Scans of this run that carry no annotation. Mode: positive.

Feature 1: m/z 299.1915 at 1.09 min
M/Z:
156.079 243.113 225.100 232.930 268.145 110.069 129.102 234.108 223.171 278.107
abundance:
100 58 57 34 33 29 27 22 21 21

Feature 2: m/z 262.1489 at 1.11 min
M/Z:
120.081 129.103 124.975 236.946 218.941 230.938 186.124 175.089 200.072 181.131
abundance:
100 51 41 33 27 23 21 21 20 18

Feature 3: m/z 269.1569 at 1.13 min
M/Z:
136.078 129.102 239.157 134.942 147.045 240.137 230.933 221.924 137.079 188.955
abundance:
100 78 36 31 31 30 25 20 19 17

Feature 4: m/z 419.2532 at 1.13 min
M/Z:
185.166 217.086 142.122 189.092 215.142 152.109 209.104 383.128 213.161 207.099
abundance:
100 68 57 56 50 47 45 44 42 41

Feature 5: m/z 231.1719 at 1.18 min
M/Z:
168.927 152.953 116.071 158.927 179.923 165.929 200.948 129.114 117.077 155.931
abundance:
100 62 59 53 51 49 48 47 46 45

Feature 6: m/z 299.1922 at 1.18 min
M/Z:
110.071 243.111 156.078 225.099 129.103 152.141 230.933 130.108 253.100 214.923
abundance:
100 100 66 61 48 34 26 25 25 24

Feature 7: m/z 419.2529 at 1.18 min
M/Z:
185.166 217.082 110.070 207.098 189.090 187.146 169.139 302.168 152.101 299.933
abundance:
100 91 77 68 61 54 44 41 40 38

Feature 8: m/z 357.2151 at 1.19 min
M/Z:
129.101 194.912 139.089 212.919 130.052 274.900 221.920 156.076 302.904 312.916
abundance:
100 44 36 35 35 33 33 26 25 25

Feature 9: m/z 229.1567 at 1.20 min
M/Z:
116.073 140.959 158.970 134.943 100.988 178.912 184.040 120.076 128.958 164.949
abundance:
100 43 38 33 26 25 25 24 24 24

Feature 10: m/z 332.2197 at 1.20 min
M/Z:
290.896 299.901 185.165 183.108 272.888 271.919 228.133 189.092 95.919 251.906
abundance:
100 100 94 67 66 62 62 61 60 60

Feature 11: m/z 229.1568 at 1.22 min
M/Z:
116.071 200.951 134.943 116.933 160.937 161.142 198.918 101.951 208.039 147.931
abundance:
100 71 52 52 39 39 39 37 37 36

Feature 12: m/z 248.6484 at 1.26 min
M/Z:
110.072 200.947 212.922 181.110 192.082 227.118 166.067 133.042 205.072 116.071
abundance:
100 53 32 29 28 26 25 25 23 21

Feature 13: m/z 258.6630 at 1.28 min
M/Z:
129.102 254.957 133.981 236.947 186.122 230.932 110.074 234.942 132.103 218.939
abundance:
100 74 73 60 59 58 56 49 47 45

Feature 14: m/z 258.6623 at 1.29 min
M/Z:
129.102 236.950 186.125 143.120 234.940 252.953 132.105 139.094 198.920 218.938
abundance:
100 89 73 72 63 55 54 54 54 54

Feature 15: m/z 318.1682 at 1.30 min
M/Z:
110.071 159.077 141.070 129.106 99.054 182.099 198.954 191.067 182.027 253.018
abundance:
100 96 68 61 58 55 45 44 43 43

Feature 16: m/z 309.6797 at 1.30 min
M/Z:
130.086 288.929 120.079 129.100 260.198 270.919 268.901 136.080 270.166 276.921
abundance:
100 76 64 63 56 55 54 54 52 50

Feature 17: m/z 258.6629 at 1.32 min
M/Z:
186.124 129.102 172.970 212.913 236.946 254.966 242.949 107.077 207.038 106.964
abundance:
100 91 61 56 50 42 37 35 34 34

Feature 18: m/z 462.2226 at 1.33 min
M/Z:
143.118 260.092 203.067 129.103 175.072 268.127 316.950 229.093 327.128 344.152
abundance:
100 78 67 33 25 23 22 22 21 21

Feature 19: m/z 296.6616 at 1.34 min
M/Z:
147.113 278.157 129.102 152.950 130.087 120.078 212.932 201.123 266.147 173.133
abundance:
100 75 73 73 71 66 66 65 65 62

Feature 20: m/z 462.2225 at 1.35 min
M/Z:
203.067 260.088 175.070 143.120 129.107 370.878 157.058 335.875 357.363 410.180
abundance:
100 52 31 30 21 19 18 17 17 17

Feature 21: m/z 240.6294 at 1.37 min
M/Z:
170.064 200.152 120.082 177.059 208.073 119.081 197.956 184.955 233.084 166.060
abundance:
100 98 91 75 67 63 63 61 61 59

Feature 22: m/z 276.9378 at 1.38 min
M/Z:
134.943 136.075 183.914 230.933 129.099 180.947 148.086 212.918 149.105 228.964
abundance:
100 93 43 41 41 41 36 35 33 31

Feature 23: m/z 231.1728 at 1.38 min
M/Z:
132.103 116.071 183.917 185.930 199.949 182.936 132.933 186.966 200.947 174.938
abundance:
100 63 50 49 42 42 40 40 40 38

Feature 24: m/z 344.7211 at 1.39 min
M/Z:
189.091 129.102 274.099 127.052 230.929 201.122 253.043 200.135 156.079 265.145
abundance:
100 83 61 50 44 38 38 37 35 34

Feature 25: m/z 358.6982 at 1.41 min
M/Z:
276.154 187.149 258.148 152.105 215.138 290.894 129.100 199.107 147.116 310.147
abundance:
100 89 87 59 56 56 46 42 39 38

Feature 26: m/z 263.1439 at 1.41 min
M/Z:
188.072 159.096 170.064 238.951 102.059 144.081 157.058 115.057 236.953 192.937
abundance:
100 77 75 72 62 62 56 54 54 51

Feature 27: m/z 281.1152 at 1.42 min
M/Z:
120.080 129.105 146.061 110.075 136.079 230.932 223.918 169.919 226.903 236.953
abundance:
100 47 41 34 31 29 27 25 23 23

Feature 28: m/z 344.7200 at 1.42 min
M/Z:
127.050 183.115 155.042 132.102 223.939 129.100 285.127 321.391 173.127 214.965
abundance:
100 53 46 43 39 37 35 35 33 33

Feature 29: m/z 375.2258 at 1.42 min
M/Z:
187.145 215.142 363.238 143.121 217.083 358.890 245.079 265.862 294.902 293.860
abundance:
100 41 40 38 38 37 37 33 32 27

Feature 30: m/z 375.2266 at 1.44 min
M/Z:
187.146 161.092 312.912 215.142 180.945 143.119 187.077 269.113 249.071 356.901
abundance:
100 41 40 35 30 30 28 28 26 24

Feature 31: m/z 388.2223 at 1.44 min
M/Z:
158.093 186.090 141.068 169.058 132.102 276.890 312.920 352.872 230.929 251.908
abundance:
100 73 68 60 57 53 52 49 46 44

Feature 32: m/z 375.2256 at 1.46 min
M/Z:
187.144 215.142 161.093 336.883 312.918 276.893 242.927 143.118 242.137 240.164
abundance:
100 32 27 21 17 17 17 15 15 15

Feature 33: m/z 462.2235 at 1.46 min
M/Z:
204.082 379.118 420.217 130.065 287.056 143.118 327.169 257.128 274.898 105.065
abundance:
100 74 72 66 60 59 59 57 57 56

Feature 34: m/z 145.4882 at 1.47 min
M/Z:
133.980 124.974 115.969 142.985 118.065 106.010 134.941 89.950 88.954 106.964
abundance:
100 61 47 47 45 38 38 31 28 28

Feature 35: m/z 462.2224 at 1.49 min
M/Z:
203.065 129.102 368.888 229.172 359.862 260.090 412.162 252.173 418.847 320.332
abundance:
100 41 38 35 34 32 30 29 28 27

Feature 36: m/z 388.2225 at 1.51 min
M/Z:
186.088 290.901 169.063 132.108 325.193 257.127 212.107 330.927 230.114 312.914
abundance:
100 51 50 49 46 40 39 38 35 33

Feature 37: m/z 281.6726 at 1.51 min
M/Z:
260.916 227.887 269.916 236.083 197.097 248.922 205.923 213.930 196.045 200.951
abundance:
100 77 66 58 52 52 50 50 48 48

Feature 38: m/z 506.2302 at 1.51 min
M/Z:
150.059 268.131 141.101 356.333 425.829 235.094 448.303 141.075 334.866 202.082
abundance:
100 94 92 67 66 61 61 60 60 56

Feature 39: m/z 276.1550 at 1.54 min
M/Z:
180.947 170.962 152.951 134.942 120.081 195.912 198.960 248.943 129.104 239.875
abundance:
100 88 72 63 58 50 49 46 43 42

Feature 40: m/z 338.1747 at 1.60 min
M/Z:
221.130 120.081 222.134 312.915 320.897 246.029 129.106 121.084 290.903 279.872
abundance:
100 26 25 22 21 21 21 20 20 19

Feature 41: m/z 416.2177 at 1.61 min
M/Z:
372.696 338.914 340.909 320.901 312.903 321.894 352.041 344.989 329.667 326.797
abundance:
100 98 89 75 68 65 64 62 61 60

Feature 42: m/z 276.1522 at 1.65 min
M/Z:
134.943 120.079 180.948 236.945 152.954 212.916 248.958 231.931 268.140 198.958
abundance:
100 80 68 58 53 53 52 50 50 45

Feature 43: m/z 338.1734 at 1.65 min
M/Z:
120.083 290.899 274.892 158.092 294.917 176.110 299.909 253.930 234.908 121.085
abundance:
100 79 70 65 60 58 58 47 43 42

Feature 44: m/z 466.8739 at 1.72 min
M/Z:
370.885 352.871 334.864 137.043 357.879 351.873 369.385 206.043 360.376 367.136
abundance:
100 75 72 60 59 57 55 51 44 44

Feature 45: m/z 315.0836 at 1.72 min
M/Z:
278.906 296.917 283.889 291.905 273.891 227.074 258.902 209.070 236.059 205.064
abundance:
100 89 67 57 51 48 46 42 41 40

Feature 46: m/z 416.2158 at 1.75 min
M/Z:
372.698 302.893 299.916 339.676 339.892 257.939 312.931 290.845 322.877 354.825
abundance:
100 73 69 53 48 47 46 44 44 43

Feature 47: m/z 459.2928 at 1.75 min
M/Z:
388.902 215.143 370.885 432.847 129.106 335.168 368.395 402.841 413.184 109.099
abundance:
100 98 89 88 75 71 71 71 69 67

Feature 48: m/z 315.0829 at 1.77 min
M/Z:
222.070 290.902 273.892 278.906 297.922 169.061 214.916 228.007 209.093 296.922
abundance:
100 90 77 69 58 54 46 43 41 41

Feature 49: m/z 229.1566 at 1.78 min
M/Z:
116.072 200.950 97.993 194.908 97.967 201.951 192.931 204.147 173.932 117.940
abundance:
100 71 56 39 37 36 32 32 31 31

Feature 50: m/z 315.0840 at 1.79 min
M/Z:
291.904 222.067 273.895 296.916 214.920 129.102 294.911 274.888 204.127 271.073
abundance:
100 80 73 66 50 45 39 35 34 32

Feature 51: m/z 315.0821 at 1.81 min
M/Z:
222.071 255.888 296.922 294.920 273.892 134.942 274.888 278.906 277.991 243.908
abundance:
100 73 65 59 50 45 43 42 35 35

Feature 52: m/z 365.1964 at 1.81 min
M/Z:
132.105 157.135 122.063 305.865 128.111 232.067 173.132 219.135 274.897 158.119
abundance:
100 58 50 48 42 39 38 38 38 37

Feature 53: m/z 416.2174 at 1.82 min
M/Z:
320.904 302.887 185.090 93.049 344.908 367.880 297.717 333.203 204.002 399.879
abundance:
100 75 67 53 52 50 46 45 42 41

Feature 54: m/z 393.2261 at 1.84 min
M/Z:
216.124 150.092 154.089 182.119 354.876 309.184 357.209 110.074 296.099 219.101
abundance:
100 92 89 76 56 52 42 40 40 39

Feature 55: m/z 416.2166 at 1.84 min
M/Z:
338.914 350.189 372.705 320.898 228.132 335.175 302.088 358.681 215.142 199.066
abundance:
100 71 57 53 49 43 41 40 39 39

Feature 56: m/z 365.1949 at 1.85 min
M/Z:
132.103 120.077 315.870 129.104 112.085 302.198 182.984 99.056 153.102 247.927
abundance:
100 52 49 47 44 44 40 36 35 35

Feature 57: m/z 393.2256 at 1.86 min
M/Z:
216.123 309.180 294.904 150.093 210.110 288.856 267.897 310.134 301.967 381.377
abundance:
100 75 51 49 41 36 29 29 29 29

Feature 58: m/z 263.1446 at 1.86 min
M/Z:
244.934 216.923 129.102 134.938 236.954 222.948 249.944 245.941 228.929 215.939
abundance:
100 81 74 73 71 67 67 65 63 60

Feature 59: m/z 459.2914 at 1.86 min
M/Z:
129.100 127.049 226.153 132.105 370.879 279.889 385.914 300.913 434.862 330.854
abundance:
100 96 88 76 76 73 72 69 69 68

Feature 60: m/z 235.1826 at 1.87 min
M/Z:
218.938 200.922 134.944 135.939 101.948 120.080 198.925 125.022 112.031 185.903
abundance:
100 54 53 49 35 34 33 30 30 30

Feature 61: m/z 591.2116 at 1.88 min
M/Z:
230.114 361.177 461.504 133.060 326.970 329.935 375.245 231.117 461.004 363.166
abundance:
100 28 28 24 24 24 24 23 23 23

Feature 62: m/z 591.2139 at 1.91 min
M/Z:
230.114 477.493 428.857 203.061 322.894 448.071 481.276 483.365 237.139 521.368
abundance:
100 20 20 17 17 16 15 15 15 15

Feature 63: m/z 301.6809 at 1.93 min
M/Z:
262.933 143.117 212.917 185.060 202.086 147.075 191.031 213.014 213.052 243.091
abundance:
100 89 82 76 72 58 56 55 54 53

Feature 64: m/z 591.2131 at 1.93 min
M/Z:
230.114 231.115 231.063 104.054 468.064 472.345 374.914 400.874 550.156 377.988
abundance:
100 21 21 17 16 16 15 15 14 13

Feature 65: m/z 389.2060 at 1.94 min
M/Z:
159.075 294.907 276.892 352.874 187.073 365.388 334.865 330.868 175.110 192.106
abundance:
100 90 73 70 69 63 60 58 57 56

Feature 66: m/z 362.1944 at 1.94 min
M/Z:
245.151 203.107 281.150 320.883 243.139 140.069 129.103 233.163 337.892 255.873
abundance:
100 77 70 52 49 45 42 37 36 35

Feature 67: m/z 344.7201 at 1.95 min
M/Z:
129.106 127.052 143.117 172.071 267.923 131.086 222.906 120.077 228.958 295.048
abundance:
100 82 57 37 37 36 36 35 35 35

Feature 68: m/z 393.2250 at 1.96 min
M/Z:
276.889 120.080 180.105 330.890 330.915 216.125 363.765 258.883 231.080 310.215
abundance:
100 59 57 56 55 53 47 43 43 43

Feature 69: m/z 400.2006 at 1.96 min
M/Z:
156.077 253.135 110.070 158.091 356.892 91.053 245.084 239.927 299.897 321.887
abundance:
100 90 88 70 66 65 59 56 56 53

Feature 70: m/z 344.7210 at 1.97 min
M/Z:
110.072 127.049 269.917 129.103 156.076 276.347 309.159 306.929 100.088 184.046
abundance:
100 100 96 75 55 41 38 37 36 36

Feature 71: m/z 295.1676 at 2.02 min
M/Z:
120.082 248.935 278.906 159.029 269.924 229.923 194.907 263.909 97.028 185.055
abundance:
100 38 38 33 31 30 28 28 27 27

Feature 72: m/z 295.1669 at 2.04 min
M/Z:
120.081 185.058 278.904 156.076 166.088 279.908 110.071 257.979 130.086 260.903
abundance:
100 62 61 56 52 48 46 46 38 36

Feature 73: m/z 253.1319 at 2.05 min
M/Z:
216.934 234.948 200.923 236.949 235.944 198.917 183.912 167.915 218.939 110.072
abundance:
100 86 82 69 69 66 64 61 59 54

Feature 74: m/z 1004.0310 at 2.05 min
M/Z:
944.011 944.995 841.136 851.541 946.054 843.031 783.660 785.628 823.224 944.121
abundance:
100 26 26 22 21 20 19 19 19 18

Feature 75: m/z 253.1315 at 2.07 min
M/Z:
234.949 216.936 200.929 198.922 183.909 158.927 199.915 218.935 140.055 163.963
abundance:
100 71 64 47 41 32 31 29 25 23

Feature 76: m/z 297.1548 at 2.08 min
M/Z:
129.103 130.088 136.064 280.905 214.941 231.934 109.103 147.056 149.117 167.968
abundance:
100 89 71 61 58 52 51 50 49 48

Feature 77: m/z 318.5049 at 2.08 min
M/Z:
252.913 198.957 156.078 303.688 124.042 134.947 191.048 266.163 141.063 113.072
abundance:
100 98 96 82 76 66 65 65 63 62

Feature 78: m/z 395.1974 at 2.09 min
M/Z:
120.084 327.882 141.064 150.089 237.122 297.978 216.128 350.872 277.023 121.087
abundance:
100 41 37 31 28 27 25 25 25 24

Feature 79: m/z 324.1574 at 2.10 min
M/Z:
120.081 290.908 129.104 214.932 149.090 121.085 270.919 222.871 182.024 198.918
abundance:
100 75 64 55 52 46 44 41 41 39

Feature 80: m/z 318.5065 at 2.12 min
M/Z:
302.160 156.012 216.965 252.920 282.154 183.952 128.109 254.895 232.100 253.911
abundance:
100 81 76 71 69 68 67 67 66 65

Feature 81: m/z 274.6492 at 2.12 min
M/Z:
232.930 134.940 212.948 221.930 251.110 162.941 152.956 186.926 240.952 116.069
abundance:
100 85 75 75 71 68 62 59 58 56

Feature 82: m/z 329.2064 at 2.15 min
M/Z:
199.105 116.069 211.983 260.928 169.103 186.119 244.166 120.080 226.158 282.910
abundance:
100 65 61 58 55 49 47 46 45 42

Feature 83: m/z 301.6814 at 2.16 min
M/Z:
129.104 147.115 202.086 263.905 230.077 200.143 229.153 213.053 203.923 281.910
abundance:
100 92 79 75 74 66 60 50 45 44

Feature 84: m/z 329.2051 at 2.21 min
M/Z:
129.105 214.924 276.910 112.077 259.889 198.078 212.985 257.217 191.059 226.154
abundance:
100 77 71 66 54 46 46 45 44 44

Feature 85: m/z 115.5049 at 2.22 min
M/Z:
110.978 88.954 97.993 89.456
abundance:
100 95 80 32

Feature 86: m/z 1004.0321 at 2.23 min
M/Z:
943.999 944.987 882.238 827.054 731.271 811.531 945.055 793.760 772.092 948.504
abundance:
100 34 27 21 18 17 16 15 14 14

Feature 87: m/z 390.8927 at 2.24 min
M/Z:
354.893 318.859 294.902 149.025 220.063 230.938 327.877 352.874 261.921 216.126
abundance:
100 84 79 67 66 66 61 61 59 58

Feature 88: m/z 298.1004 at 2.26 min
M/Z:
136.063 260.898 278.905 137.066 288.903 248.952 136.087 191.075 212.925 216.912
abundance:
100 22 20 19 18 16 16 15 15 15

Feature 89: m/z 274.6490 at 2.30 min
M/Z:
175.120 269.125 180.951 227.110 162.939 221.932 113.071 210.928 102.056 143.995
abundance:
100 79 59 54 50 47 46 45 44 43

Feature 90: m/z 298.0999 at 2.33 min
M/Z:
136.062 158.931 164.094 228.931 119.037 151.043 279.902 159.952 290.896 252.138
abundance:
100 27 26 20 19 19 18 17 17 17

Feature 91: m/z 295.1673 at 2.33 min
M/Z:
136.062 120.081 136.078 103.054 278.910 107.049 100.074 233.906 269.927 166.185
abundance:
100 80 75 68 49 47 46 44 42 40

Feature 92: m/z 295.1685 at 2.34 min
M/Z:
136.063 120.080 101.949 261.912 121.086 134.940 230.936 165.053 129.108 216.902
abundance:
100 48 42 38 36 30 28 27 25 25

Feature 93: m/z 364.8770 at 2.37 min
M/Z:
244.167 130.086 120.080 305.865 199.110 129.102 273.895 322.904 106.052 321.880
abundance:
100 92 59 53 52 48 45 40 39 39

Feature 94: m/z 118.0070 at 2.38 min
M/Z:
115.968 97.991
abundance:
100 82

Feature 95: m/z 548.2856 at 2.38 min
M/Z:
417.251 548.284 430.428 465.832 426.363 434.750 329.154 391.856 395.485 250.941
abundance:
100 100 61 58 57 53 52 50 49 47

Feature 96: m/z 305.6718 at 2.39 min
M/Z:
263.908 245.901 255.138 230.929 286.918 209.104 227.890 232.877 279.283 262.934
abundance:
100 55 52 48 45 39 39 37 33 33

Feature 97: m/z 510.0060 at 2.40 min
M/Z:
370.886 410.376 482.219 428.845 441.987 444.246 480.516 156.076 452.840 454.659
abundance:
100 55 54 54 53 52 50 46 46 45

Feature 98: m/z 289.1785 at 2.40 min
M/Z:
188.070 204.133 221.921 214.915 229.932 225.905 205.920 203.923 252.180 186.175
abundance:
100 93 87 72 56 55 55 51 51 51

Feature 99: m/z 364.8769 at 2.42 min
M/Z:
227.105 129.102 315.861 263.117 330.882 305.863 252.904 244.165 342.366 278.104
abundance:
100 93 89 83 72 70 66 61 55 52

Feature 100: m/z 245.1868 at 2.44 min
M/Z:
178.899 192.959 200.931 176.987 125.015 110.068 177.905 194.907 230.931 116.007
abundance:
100 86 79 65 53 50 50 48 47 47

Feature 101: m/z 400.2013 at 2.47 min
M/Z:
110.071 156.079 375.891 253.127 292.899 235.126 367.376 270.922 345.895 320.876
abundance:
100 82 48 43 42 41 36 36 35 35

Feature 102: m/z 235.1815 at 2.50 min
M/Z:
168.923 216.929 218.937 120.080 186.936 213.918 136.943 161.956 230.942 180.920
abundance:
100 100 83 67 64 64 60 57 56 55

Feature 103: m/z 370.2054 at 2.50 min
M/Z:
129.102 244.168 159.114 283.134 199.108 346.925 342.219 354.893 313.202 147.111
abundance:
100 99 79 69 62 58 57 57 55 55

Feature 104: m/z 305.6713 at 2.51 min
M/Z:
209.103 110.070 263.908 255.150 162.941 245.899 248.944 166.060 181.104 242.267
abundance:
100 84 51 44 43 42 41 39 36 35

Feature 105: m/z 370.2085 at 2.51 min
M/Z:
336.877 227.106 199.107 156.079 180.944 346.777 204.956 289.177 244.165 263.075
abundance:
100 84 69 61 58 46 42 41 41 39

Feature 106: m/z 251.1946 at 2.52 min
M/Z:
234.942 216.935 129.102 152.953 204.890 235.958 198.932 199.109 95.089 97.997
abundance:
100 95 71 54 50 48 46 45 44 44

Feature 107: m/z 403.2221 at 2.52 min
M/Z:
173.091 173.133 143.084 110.070 132.103 363.169 290.903 206.048 194.055 268.901
abundance:
100 63 58 54 48 41 38 37 36 36

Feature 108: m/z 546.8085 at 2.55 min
M/Z:
546.807 199.107 237.900 370.886 227.107 434.263 171.123 458.367 326.177 433.753
abundance:
100 66 49 48 44 40 32 32 31 30

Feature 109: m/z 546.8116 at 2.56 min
M/Z:
546.808 227.104 199.107 434.266 427.222 433.764 364.707 477.315 244.174 369.894
abundance:
100 73 65 48 41 34 24 24 24 23

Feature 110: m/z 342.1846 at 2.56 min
M/Z:
110.071 129.103 321.380 141.065 270.166 294.927 226.139 261.918 277.928 226.900
abundance:
100 77 54 53 52 50 47 46 46 45

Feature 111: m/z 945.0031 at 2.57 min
M/Z:
709.011 800.271 678.220 756.253 479.256 644.969 684.740 741.928 817.729 917.219
abundance:
100 60 56 47 40 38 36 35 35 31

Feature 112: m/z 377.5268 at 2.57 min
M/Z:
129.101 284.160 349.953 244.173 141.102 294.908 200.107 291.042 210.111 319.168
abundance:
100 71 59 53 50 49 46 44 43 43

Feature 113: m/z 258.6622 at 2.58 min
M/Z:
236.946 129.104 133.979 218.940 200.926 156.074 176.119 164.971 205.078 176.038
abundance:
100 92 78 74 71 51 50 44 40 37

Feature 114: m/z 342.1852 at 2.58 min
M/Z:
156.079 158.093 129.102 120.082 254.152 181.111 185.092 155.045 142.067 315.877
abundance:
100 94 63 60 54 50 48 44 43 42

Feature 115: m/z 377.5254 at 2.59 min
M/Z:
129.102 127.051 199.111 195.110 312.915 167.084 338.866 110.074 340.189 316.805
abundance:
100 42 39 30 30 28 24 21 20 20

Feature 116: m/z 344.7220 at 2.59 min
M/Z:
129.104 229.120 110.071 182.132 136.082 201.128 141.063 183.117 226.158 229.149
abundance:
100 88 66 63 59 56 51 44 43 43

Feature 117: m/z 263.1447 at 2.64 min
M/Z:
146.061 188.070 110.073 170.063 134.940 234.935 203.916 218.939 167.097 118.064
abundance:
100 49 47 41 34 34 34 32 31 29

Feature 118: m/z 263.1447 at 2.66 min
M/Z:
110.070 146.063 120.079 129.102 144.080 188.071 236.951 192.144 221.922 104.059
abundance:
100 96 63 61 61 57 55 46 45 44

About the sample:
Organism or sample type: Homo sapiens
Instrument: maXis
Study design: Mucus samples from cystic fibrosis patients (paired lung and sinus), non-CF sinusitis patients and healthy controls were profiled by LC-MS/MS. The design allows comparing sample site (lung vs sinus) within patients.
Preparation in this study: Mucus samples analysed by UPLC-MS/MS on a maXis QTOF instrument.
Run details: material: sinus mucus
Dataset: CF sinusitis samples
MassIVE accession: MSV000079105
